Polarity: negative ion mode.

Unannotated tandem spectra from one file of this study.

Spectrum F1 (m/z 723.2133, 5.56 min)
52.6396 0.21 | 57.1270 0.18 | 67.1970 0.22 | 72.8324 0.18 | 88.3299 0.19 | 92.3637 0.18 | 104.0329 0.19 | 109.0802 0.16 | 129.5446 0.16 | 156.6164 0.19 | 216.4138 1.00 | 265.4657 0.20 | 633.2471 0.18

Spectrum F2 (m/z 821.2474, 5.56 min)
203.9539 0.73 | 249.1842 0.75 | 297.9850 0.67 | 354.6574 1.00 | 416.2495 0.77 | 481.6541 0.99

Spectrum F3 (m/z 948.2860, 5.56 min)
153.3037 0.46 | 163.3491 0.42 | 216.8491 1.00 | 222.9769 0.51 | 484.4969 0.45

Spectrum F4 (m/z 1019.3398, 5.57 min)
216.1732 1.00 | 317.3819 0.23 | 610.4557 0.23 | 872.4797 0.22 | 940.1682 0.27

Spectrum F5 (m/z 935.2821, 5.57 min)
79.8527 0.49 | 80.7400 0.36 | 95.2065 0.41 | 103.4860 0.39 | 105.3695 0.40 | 119.6088 0.39 | 119.7261 0.40 | 151.5130 0.42 | 217.0029 1.00 | 217.0271 0.84 | 299.7773 0.39

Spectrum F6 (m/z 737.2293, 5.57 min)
111.1304 0.19 | 150.9332 0.18 | 159.0293 0.37 | 160.8337 0.20 | 215.9591 1.00 | 222.1119 0.19 | 295.3560 0.18 | 525.1443 0.19

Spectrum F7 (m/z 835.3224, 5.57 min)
86.0547 0.78 | 103.7341 0.82 | 147.6822 0.78 | 199.9945 1.00 | 224.7521 1.00 | 259.4206 0.75 | 273.3951 0.90

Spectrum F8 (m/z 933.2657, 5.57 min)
216.4855 1.00 | 222.3861 0.27 | 256.8892 0.28 | 318.1009 0.29 | 524.0189 0.30

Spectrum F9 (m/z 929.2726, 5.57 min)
77.0585 0.73 | 112.9585 0.72 | 256.7442 0.76 | 557.4206 1.00

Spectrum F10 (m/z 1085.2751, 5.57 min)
126.9049 0.22 | 202.1890 0.19 | 209.8622 0.19 | 216.0325 1.00 | 300.2946 0.23 | 303.2814 0.21 | 509.4524 0.21 | 709.7175 0.21 | 777.6637 0.24

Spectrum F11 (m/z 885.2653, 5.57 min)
77.8916 0.52 | 126.8272 0.60 | 221.1386 1.00 | 277.7792 0.69 | 321.2911 0.67 | 332.3981 0.66

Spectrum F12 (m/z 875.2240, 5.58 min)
65.0173 1.00 | 80.0372 0.88 | 468.9483 0.83 | 612.0325 0.85
